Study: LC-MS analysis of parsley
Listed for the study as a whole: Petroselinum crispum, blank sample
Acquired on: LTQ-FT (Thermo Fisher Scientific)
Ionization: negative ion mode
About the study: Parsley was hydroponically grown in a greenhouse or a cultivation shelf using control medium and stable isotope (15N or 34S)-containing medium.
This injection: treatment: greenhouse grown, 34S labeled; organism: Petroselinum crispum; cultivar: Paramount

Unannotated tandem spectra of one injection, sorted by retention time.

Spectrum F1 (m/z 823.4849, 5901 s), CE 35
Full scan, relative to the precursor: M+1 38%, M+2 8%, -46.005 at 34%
m/z 379.7239 = 12% / 437.0832 = 14% / 469.2164 = 20% / 492.9303 = 14% / 521.6408 = 9% / 539.3671 = 23% / 540.0663 = 17% / 541.6401 = 18% / 633.0609 = 13% / 639.8095 = 13% / 648.6247 = 7% / 663.4498 = 10% / 667.4503 = 7% / 675.2608 = 34% / 703.3753 = 8% / 709.3583 = 12% / 718.5872 = 37% / 720.5554 = 10% / 727.4894 = 11% / 749.6104 = 30% / 763.6481 = 89% / 776.8610 = 12% / 777.5969 = 22% / 778.5060 = 10% / 787.4517 = 50% / 793.5540 = 17% / 802.9191 = 35% / 804.0859 = 36% / 805.0333 = 100% / 805.9132 = 54%

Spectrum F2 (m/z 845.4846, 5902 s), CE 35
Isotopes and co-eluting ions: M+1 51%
m/z 536.5829 = 5% / 553.5405 = 7% / 554.5216 = 14% / 682.3777 = 8% / 699.4814 = 31% / 700.5454 = 100%

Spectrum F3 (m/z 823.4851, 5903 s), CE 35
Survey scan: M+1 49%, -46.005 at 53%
m/z 276.9365 = 20% / 412.4004 = 40% / 492.4428 = 17% / 539.4818 = 17% / 593.7331 = 54% / 635.6744 = 37% / 638.9445 = 14% / 651.5258 = 41% / 660.8516 = 14% / 699.2471 = 57% / 719.0856 = 22% / 724.7874 = 18% / 737.2553 = 20% / 749.6365 = 28% / 760.6174 = 14% / 763.1674 = 100% / 765.8970 = 47% / 776.3967 = 22% / 777.7626 = 13% / 778.8877 = 84% / 787.5629 = 91% / 788.7211 = 34% / 789.7138 = 14% / 795.5027 = 20% / 802.9482 = 40% / 804.7688 = 30% / 805.6953 = 62%

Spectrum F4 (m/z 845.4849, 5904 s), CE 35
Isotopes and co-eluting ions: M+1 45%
m/z 553.3997 = 9% / 554.5197 = 14% / 682.5777 = 5% / 699.6794 = 45% / 700.4969 = 100%

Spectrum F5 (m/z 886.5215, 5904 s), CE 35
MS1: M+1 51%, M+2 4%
m/z 442.6782 = 16% / 454.5295 = 24% / 478.4034 = 17% / 484.4659 = 36% / 578.6115 = 23% / 594.7364 = 18% / 612.5972 = 11% / 630.5839 = 39% / 654.4813 = 37% / 722.9238 = 41% / 739.3493 = 13% / 740.5396 = 14% / 764.2154 = 14% / 785.6025 = 23% / 802.4283 = 21% / 823.6938 = 37% / 836.5576 = 100% / 840.5412 = 24% / 842.2103 = 52% / 867.0058 = 17% / 868.4473 = 23%

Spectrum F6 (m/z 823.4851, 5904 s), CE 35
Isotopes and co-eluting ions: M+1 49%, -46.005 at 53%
m/z 279.2990 = 42% / 325.1447 = 13% / 393.3647 = 14% / 412.1914 = 24% / 419.3515 = 21% / 435.8998 = 12% / 454.2697 = 13% / 479.1101 = 38% / 494.2248 = 79% / 518.9670 = 56% / 552.7135 = 10% / 565.4554 = 18% / 577.6376 = 36% / 579.3917 = 10% / 580.6861 = 14% / 598.4096 = 12% / 607.7345 = 11% / 608.5846 = 15% / 619.7999 = 20% / 636.2208 = 34% / 661.8693 = 21% / 693.0746 = 11% / 702.3018 = 67% / 706.2258 = 16% / 751.0423 = 12% / 761.5553 = 31% / 778.1622 = 32% / 779.7063 = 62% / 781.3809 = 15% / 786.2885 = 12% / 788.6663 = 100% / 805.3983 = 100% / 806.4932 = 46%

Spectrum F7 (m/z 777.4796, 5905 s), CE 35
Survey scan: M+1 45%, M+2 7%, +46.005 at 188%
m/z 235.2618 = 33% / 249.1898 = 58% / 253.1258 = 11% / 273.2136 = 17% / 283.3170 = 8% / 291.3206 = 100% / 309.2237 = 28% / 445.4865 = 6% / 447.3583 = 21% / 453.5046 = 6% / 485.0139 = 23% / 509.4587 = 7% / 523.2898 = 14% / 527.0472 = 21% / 541.5479 = 17% / 545.3823 = 10% / 583.4937 = 8% / 619.3745 = 6% / 628.9630 = 7% / 635.4106 = 12% / 661.7589 = 9% / 677.5484 = 8% / 685.7321 = 19% / 687.2917 = 8% / 687.9902 = 7% / 693.3297 = 28% / 712.9941 = 52% / 718.0085 = 25% / 719.6202 = 24% / 731.6555 = 12% / 732.9445 = 15% / 733.6760 = 19% / 736.9775 = 10% / 757.2021 = 17% / 758.7779 = 23% / 759.6727 = 78%

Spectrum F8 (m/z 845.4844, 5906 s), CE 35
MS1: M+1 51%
m/z 536.4000 = 5% / 553.5493 = 7% / 554.4443 = 11% / 699.4692 = 28% / 700.4871 = 100%

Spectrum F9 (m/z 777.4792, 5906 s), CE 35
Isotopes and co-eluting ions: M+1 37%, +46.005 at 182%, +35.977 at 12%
m/z 249.2394 = 24% / 253.1047 = 11% / 267.2505 = 9% / 273.2635 = 15% / 291.2314 = 100% / 373.0031 = 6% / 469.4862 = 8% / 485.1091 = 22% / 523.9533 = 14% / 527.3075 = 52% / 541.3648 = 10% / 545.4747 = 8% / 580.0328 = 12% / 585.1661 = 11% / 591.8633 = 6% / 622.8885 = 10% / 623.7401 = 9% / 649.8867 = 8% / 675.8719 = 11% / 684.9235 = 13% / 692.9844 = 21% / 703.4469 = 15% / 709.6271 = 10% / 712.8744 = 22% / 714.9759 = 11% / 715.8144 = 11% / 716.8550 = 6% / 729.8603 = 11% / 732.4948 = 37% / 733.4179 = 39% / 743.6441 = 35% / 747.8328 = 32% / 757.2557 = 7% / 758.7610 = 18% / 759.6263 = 66% / 761.5776 = 13%

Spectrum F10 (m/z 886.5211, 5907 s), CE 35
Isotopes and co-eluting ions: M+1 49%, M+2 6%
m/z 293.0323 = 27% / 426.3091 = 22% / 486.5241 = 12% / 521.1042 = 13% / 527.3400 = 23% / 531.2642 = 31% / 590.7642 = 29% / 606.3080 = 19% / 622.5793 = 14% / 636.5370 = 15% / 719.3271 = 23% / 723.2994 = 39% / 739.6658 = 31% / 740.5228 = 90% / 742.6004 = 33% / 749.2919 = 20% / 768.8250 = 13% / 790.4471 = 34% / 796.8632 = 27% / 798.8622 = 12% / 799.5429 = 28% / 802.2341 = 100% / 842.6749 = 25% / 850.7183 = 35% / 854.8487 = 16% / 868.5769 = 60%

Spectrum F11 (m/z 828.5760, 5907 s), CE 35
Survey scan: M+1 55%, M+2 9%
m/z 768.5145 = 100%

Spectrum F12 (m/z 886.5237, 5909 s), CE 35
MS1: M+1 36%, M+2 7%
m/z 383.1965 = 9% / 397.2750 = 12% / 405.0540 = 11% / 477.0708 = 24% / 495.8538 = 13% / 536.1103 = 10% / 555.1087 = 51% / 572.0650 = 11% / 580.8425 = 33% / 592.5400 = 12% / 621.6163 = 14% / 726.0862 = 11% / 729.8862 = 8% / 739.5708 = 7% / 740.6754 = 100% / 742.4402 = 21% / 743.4797 = 23% / 801.1094 = 19% / 802.3290 = 33% / 822.8439 = 20% / 826.0734 = 31% / 836.3076 = 21% / 843.9538 = 8% / 848.5064 = 27%

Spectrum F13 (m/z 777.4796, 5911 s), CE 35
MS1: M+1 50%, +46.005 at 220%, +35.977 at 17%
m/z 249.2111 = 66% / 277.3146 = 14% / 291.2562 = 100% / 309.2807 = 18% / 425.2718 = 12% / 444.1688 = 10% / 461.2910 = 12% / 484.8613 = 29% / 495.0731 = 14% / 523.4882 = 10% / 527.2753 = 52% / 606.4497 = 8% / 617.6653 = 17% / 626.0661 = 10% / 685.8421 = 11% / 687.6902 = 11% / 693.2065 = 32% / 696.6281 = 22% / 703.6008 = 20% / 709.6008 = 17% / 713.1138 = 42% / 715.5657 = 16% / 717.3875 = 23% / 719.6168 = 14% / 723.8250 = 10% / 730.5704 = 30% / 732.9293 = 38% / 733.7850 = 11% / 735.3681 = 11% / 736.8553 = 12% / 757.2772 = 11% / 758.1461 = 30% / 759.0846 = 53% / 759.9069 = 31% / 761.3898 = 14% / 762.4263 = 17%

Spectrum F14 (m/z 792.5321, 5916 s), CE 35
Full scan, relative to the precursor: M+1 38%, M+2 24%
m/z 742.3963 = 100%

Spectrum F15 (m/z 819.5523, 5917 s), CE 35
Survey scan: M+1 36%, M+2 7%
m/z 241.2637 = 7% / 279.0440 = 18% / 305.1782 = 16% / 321.2175 = 4% / 415.2963 = 7% / 537.2079 = 28% / 538.2762 = 11% / 539.3888 = 100% / 540.4502 = 17% / 557.6407 = 6% / 563.2307 = 58% / 563.8503 = 6% / 581.5504 = 7% / 671.6457 = 17% / 680.0568 = 6% / 683.4022 = 10% / 689.6567 = 10% / 719.6983 = 9% / 733.7850 = 6% / 742.4299 = 71% / 743.6180 = 7% / 756.7033 = 7% / 757.4832 = 14% / 761.2966 = 10% / 761.9589 = 14% / 771.9603 = 6% / 774.4442 = 8% / 775.7235 = 6% / 780.0010 = 5% / 783.7932 = 4% / 791.7029 = 4% / 798.9594 = 8% / 801.7450 = 15%

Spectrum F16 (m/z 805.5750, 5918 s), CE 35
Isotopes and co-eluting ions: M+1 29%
m/z 743.4194 = 5% / 744.6714 = 20% / 745.4890 = 100% / 759.3098 = 10%

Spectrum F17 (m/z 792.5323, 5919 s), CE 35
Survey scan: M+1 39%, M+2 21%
m/z 742.4894 = 100%

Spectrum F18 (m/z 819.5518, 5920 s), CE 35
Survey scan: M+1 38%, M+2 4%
m/z 247.2209 = 8% / 277.2375 = 6% / 353.3396 = 7% / 441.3128 = 9% / 480.6877 = 4% / 529.3636 = 5% / 537.2139 = 7% / 538.3710 = 7% / 539.3405 = 56% / 540.2631 = 12% / 557.2955 = 13% / 563.2941 = 55% / 564.5329 = 10% / 663.1446 = 6% / 663.9630 = 9% / 671.7121 = 6% / 689.8018 = 12% / 727.5416 = 8% / 742.6513 = 100% / 745.4951 = 7% / 746.8373 = 5% / 759.6847 = 19% / 760.5729 = 7% / 773.0166 = 8% / 773.7061 = 7% / 774.6465 = 5% / 775.6794 = 16% / 784.3690 = 6% / 790.2034 = 6% / 800.5760 = 10% / 801.3472 = 23% / 802.3292 = 13%

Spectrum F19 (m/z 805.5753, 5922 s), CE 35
m/z 743.5206 = 6% / 744.6650 = 26% / 745.4704 = 100% / 759.4399 = 6%

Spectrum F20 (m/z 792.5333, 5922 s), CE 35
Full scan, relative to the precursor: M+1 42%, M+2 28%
m/z 742.4839 = 100%

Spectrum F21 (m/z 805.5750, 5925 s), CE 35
m/z 743.7324 = 9% / 744.6301 = 26% / 745.6110 = 100% / 759.2170 = 5%

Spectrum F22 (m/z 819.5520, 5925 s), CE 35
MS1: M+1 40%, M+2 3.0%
m/z 258.1924 = 6% / 285.0135 = 9% / 391.2733 = 5% / 414.9598 = 16% / 431.4299 = 8% / 447.2714 = 5% / 516.6588 = 5% / 537.4420 = 13% / 539.4608 = 100% / 540.8122 = 8% / 557.6684 = 7% / 563.4130 = 46% / 591.4399 = 9% / 605.4468 = 8% / 607.7878 = 5% / 671.0278 = 6% / 671.8515 = 8% / 691.7667 = 10% / 713.1877 = 6% / 719.7716 = 6% / 731.7899 = 14% / 733.5328 = 7% / 742.5068 = 81% / 744.0744 = 11% / 755.1605 = 7% / 761.6680 = 8% / 763.6806 = 5% / 769.5811 = 8% / 773.2977 = 7% / 775.8830 = 30% / 783.1382 = 7% / 784.0034 = 8% / 791.9099 = 20% / 798.8148 = 22% / 800.9493 = 16% / 801.7987 = 77%

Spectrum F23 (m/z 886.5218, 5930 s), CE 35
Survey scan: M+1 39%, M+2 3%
m/z 281.0323 = 14% / 449.5300 = 20% / 529.0568 = 39% / 556.4326 = 11% / 742.2181 = 53% / 743.6696 = 100% / 757.8452 = 36% / 758.7702 = 36% / 780.5554 = 37% / 801.8301 = 33% / 802.4601 = 20% / 826.2779 = 21% / 831.7521 = 11% / 841.8169 = 43% / 867.9175 = 14%

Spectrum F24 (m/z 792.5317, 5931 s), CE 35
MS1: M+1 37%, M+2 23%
m/z 742.8732 = 5% / 743.4778 = 100% / 775.7805 = 4%

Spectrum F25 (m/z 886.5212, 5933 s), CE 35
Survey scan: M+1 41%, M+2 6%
m/z 279.3044 = 9% / 293.2701 = 7% / 355.2524 = 7% / 484.4877 = 8% / 512.4125 = 13% / 575.6647 = 35% / 743.5637 = 24% / 774.2498 = 12% / 782.8290 = 9% / 793.3906 = 18% / 794.6935 = 7% / 799.1871 = 31% / 801.3112 = 7% / 802.4564 = 100% / 826.4372 = 22% / 840.5527 = 27% / 842.9438 = 7%

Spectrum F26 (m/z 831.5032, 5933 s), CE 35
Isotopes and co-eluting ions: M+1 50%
m/z 237.2427 = 8% / 240.8793 = 38% / 255.2529 = 61% / 277.2718 = 53% / 297.1251 = 24% / 389.1470 = 9% / 391.3285 = 89% / 409.2144 = 11% / 413.1774 = 15% / 425.4790 = 5% / 426.9106 = 6% / 551.3690 = 18% / 553.3904 = 100% / 561.4844 = 13% / 571.5085 = 23% / 575.3979 = 50% / 580.9120 = 6% / 663.3626 = 4% / 667.0889 = 5% / 676.6339 = 7% / 725.3913 = 12% / 738.8395 = 6% / 742.3343 = 5% / 767.8895 = 4% / 770.5607 = 35% / 771.5947 = 31% / 785.2029 = 11% / 812.1245 = 8% / 813.4943 = 20%

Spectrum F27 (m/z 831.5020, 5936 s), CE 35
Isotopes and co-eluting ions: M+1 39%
m/z 241.0591 = 11% / 255.2496 = 32% / 297.3203 = 8% / 391.3328 = 25% / 413.4406 = 4% / 431.0945 = 6% / 479.2366 = 6% / 553.3163 = 100% / 561.4136 = 15% / 571.0406 = 8% / 571.6435 = 10% / 575.3662 = 39% / 577.3665 = 5% / 578.4338 = 13% / 691.7393 = 5% / 696.4605 = 9% / 732.4143 = 4% / 769.8921 = 6% / 770.6554 = 4% / 771.6111 = 19% / 785.4044 = 15% / 813.3408 = 5% / 814.0166 = 4%

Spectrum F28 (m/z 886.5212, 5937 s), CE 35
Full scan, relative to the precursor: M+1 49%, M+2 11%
m/z 386.0516 = 11% / 414.4943 = 18% / 470.9708 = 13% / 472.1398 = 12% / 490.8750 = 18% / 498.1723 = 16% / 533.7159 = 21% / 612.9526 = 8% / 613.5992 = 22% / 738.4886 = 39% / 742.5285 = 100% / 743.5701 = 59% / 764.3113 = 20% / 789.2856 = 13% / 790.5843 = 24% / 796.3885 = 27% / 798.7107 = 43% / 802.1736 = 26% / 826.6069 = 17% / 833.1019 = 12% / 840.8732 = 16% / 866.2687 = 18% / 867.1479 = 28% / 868.6840 = 93%

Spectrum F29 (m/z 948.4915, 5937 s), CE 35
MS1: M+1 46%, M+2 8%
m/z 569.3151 = 29% / 720.0865 = 36% / 735.4837 = 36% / 764.7416 = 52% / 771.9098 = 72% / 816.9457 = 39% / 829.8226 = 28% / 867.5601 = 36% / 876.0263 = 81% / 880.7503 = 78% / 903.5916 = 23% / 904.8683 = 78% / 912.0715 = 68% / 914.4710 = 46% / 929.8139 = 100%

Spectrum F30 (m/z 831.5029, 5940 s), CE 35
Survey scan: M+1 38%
m/z 241.0591 = 7% / 255.2986 = 60% / 277.2911 = 23% / 296.9178 = 14% / 315.2828 = 6% / 331.0871 = 8% / 390.9941 = 39% / 409.4952 = 4% / 431.0587 = 6% / 482.0229 = 5% / 551.3187 = 9% / 553.4046 = 100% / 561.3595 = 10% / 571.4703 = 10% / 575.2914 = 25% / 681.0192 = 8% / 770.6904 = 29% / 771.6160 = 17% / 785.3220 = 6% / 787.6820 = 7% / 791.7711 = 18% / 793.7107 = 12% / 813.8114 = 10%
